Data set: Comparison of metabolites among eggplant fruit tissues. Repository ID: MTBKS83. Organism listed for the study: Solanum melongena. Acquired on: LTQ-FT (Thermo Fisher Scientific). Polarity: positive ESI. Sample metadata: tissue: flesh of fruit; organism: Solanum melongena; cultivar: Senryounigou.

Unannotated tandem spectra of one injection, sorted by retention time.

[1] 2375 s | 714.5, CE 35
```text
574.6:32
573.5:100
571.4:2
```

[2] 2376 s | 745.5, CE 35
```text
731.4:5
728.5:3
727.5:6
708.5:7
694.2:23
665.6:5
656.7:5
633.0:9
602.8:7
601.6:4
600.4:4
591.7:6
574.3:5
573.4:100
503.5:5
449.4:4
448.4:6
415.1:7
381.2:3
335.5:11
317.5:3
245.3:5
```

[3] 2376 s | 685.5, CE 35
```text
667.2:2
574.5:6
573.5:100
572.5:37
571.5:10
474.0:2
318.4:2
317.4:8
313.4:3
```

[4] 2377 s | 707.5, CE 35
```text
596.7:22
595.5:100
317.3:5
```

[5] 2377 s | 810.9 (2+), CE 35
```text
1222.7:6
1221.7:9
1166.7:4
1165.6:10
1164.5:16
1066.5:5
1065.5:10
994.5:4
793.7:3
792.8:3
789.1:3
788.2:19
737.6:16
736.6:100
728.1:5
723.0:10
722.4:7
681.4:5
680.6:24
679.8:34
667.0:4
666.2:21
```

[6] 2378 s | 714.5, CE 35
```text
601.6:3
600.7:4
574.6:35
573.4:100
```

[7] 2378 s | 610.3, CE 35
```text
593.4:2
592.3:3
591.4:2
578.4:9
577.4:18
450.3:6
449.3:20
448.3:94
436.3:11
399.4:4
398.4:26
397.2:100
395.3:4
381.4:2
369.4:3
368.4:9
366.3:5
365.3:13
348.2:2
236.3:7
195.2:16
174.2:2
```

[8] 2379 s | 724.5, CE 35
```text
707.4:18
611.7:3
596.6:4
595.5:100
```

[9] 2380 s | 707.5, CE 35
```text
596.5:22
595.5:100
317.4:4
```

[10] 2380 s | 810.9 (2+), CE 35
```text
1222.6:10
1221.6:13
1166.6:6
1165.5:19
1164.6:30
1066.6:7
1065.6:12
994.5:6
794.2:6
793.2:12
789.0:6
788.1:25
737.1:70
736.5:100
727.8:10
722.7:24
681.6:7
680.5:52
679.8:61
667.2:5
666.1:29
308.3:5
```

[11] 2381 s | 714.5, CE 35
```text
601.5:5
600.7:3
574.6:38
573.5:100
```

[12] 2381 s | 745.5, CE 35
```text
732.1:5
728.4:8
727.3:20
694.2:5
663.7:9
647.4:4
609.5:5
602.6:8
601.6:12
600.6:13
591.8:4
573.5:100
547.7:5
506.3:4
489.5:6
467.4:4
449.5:4
395.5:6
337.7:6
318.3:4
317.1:12
243.3:10
```

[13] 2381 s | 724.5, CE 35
```text
707.4:22
596.6:3
595.4:100
317.3:3
```

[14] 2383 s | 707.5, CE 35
```text
596.6:25
595.5:100
577.6:3
317.3:5
```

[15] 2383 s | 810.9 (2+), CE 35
```text
1222.6:9
1221.6:17
1166.7:7
1165.6:15
1164.6:33
1066.6:7
1065.6:15
994.5:6
794.0:9
793.2:15
788.2:27
738.0:5
737.1:93
736.4:100
727.6:12
723.6:6
722.7:23
681.1:17
680.1:89
667.2:6
666.1:27
308.3:6
```

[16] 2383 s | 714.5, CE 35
```text
601.5:2
600.5:3
574.6:37
573.4:100
571.7:2
```

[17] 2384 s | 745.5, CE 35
```text
728.9:4
727.0:19
710.6:4
697.6:4
694.2:9
691.7:6
640.6:4
607.2:3
602.6:5
601.8:5
600.4:3
573.6:100
571.5:7
548.6:3
513.3:4
511.3:4
449.2:6
415.3:3
401.5:4
393.3:3
335.5:11
317.4:10
```

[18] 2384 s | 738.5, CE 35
```text
598.5:44
597.5:100
595.4:5
```

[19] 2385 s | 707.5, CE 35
```text
596.6:20
595.5:100
317.3:5
```

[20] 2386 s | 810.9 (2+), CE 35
```text
1222.7:7
1221.6:7
1166.6:4
1165.6:12
1164.6:20
1066.6:5
1065.6:7
995.5:3
994.5:6
793.6:8
789.1:5
788.1:17
737.6:20
736.6:100
727.7:5
723.5:4
722.7:16
681.1:13
680.1:58
667.1:3
666.2:19
308.3:3
```

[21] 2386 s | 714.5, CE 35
```text
601.6:2
600.6:3
574.6:41
573.5:100
```

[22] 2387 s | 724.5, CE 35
```text
707.4:32
597.6:4
596.5:3
595.5:100
```

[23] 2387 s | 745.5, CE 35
```text
727.2:19
694.6:8
657.9:11
643.1:6
633.7:7
633.0:9
608.3:5
602.7:21
601.7:5
573.6:100
515.1:7
513.4:14
488.9:6
467.7:13
449.4:8
415.0:5
399.0:6
335.3:21
317.4:18
313.3:12
261.6:5
237.1:5
```

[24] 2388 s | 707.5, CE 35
```text
596.5:20
595.5:100
577.6:5
317.3:5
```

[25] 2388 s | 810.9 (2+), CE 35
```text
1222.7:5
1221.6:10
1166.7:6
1165.6:12
1164.5:17
1066.5:7
1065.5:8
994.5:4
793.9:4
793.3:8
788.7:14
787.8:10
737.7:21
736.6:100
727.8:6
723.0:6
722.3:8
681.6:3
680.9:11
680.1:61
667.0:4
666.1:17
```

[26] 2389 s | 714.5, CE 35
```text
601.6:4
600.6:4
574.5:36
573.4:100
```

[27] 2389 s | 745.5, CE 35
```text
727.3:30
697.6:11
693.9:39
656.8:9
634.6:11
633.5:16
609.4:13
603.7:10
602.5:9
574.8:8
573.6:100
559.5:8
539.6:10
531.5:12
530.3:8
529.6:9
513.6:8
450.6:9
449.0:8
335.3:21
317.5:12
276.4:11
```

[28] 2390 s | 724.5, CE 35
```text
707.4:21
597.6:4
596.5:5
595.5:100
317.3:3
```

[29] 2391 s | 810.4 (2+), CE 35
```text
1222.6:8
1221.6:9
1166.8:4
1165.5:11
1164.6:16
1066.6:3
1065.6:8
994.6:3
793.6:8
792.8:4
789.2:4
788.2:14
737.5:15
736.7:100
728.2:5
727.5:4
723.2:9
722.4:5
681.0:15
680.1:59
667.0:4
666.1:18
```

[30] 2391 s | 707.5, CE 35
```text
596.5:20
595.5:100
577.6:2
317.3:4
```
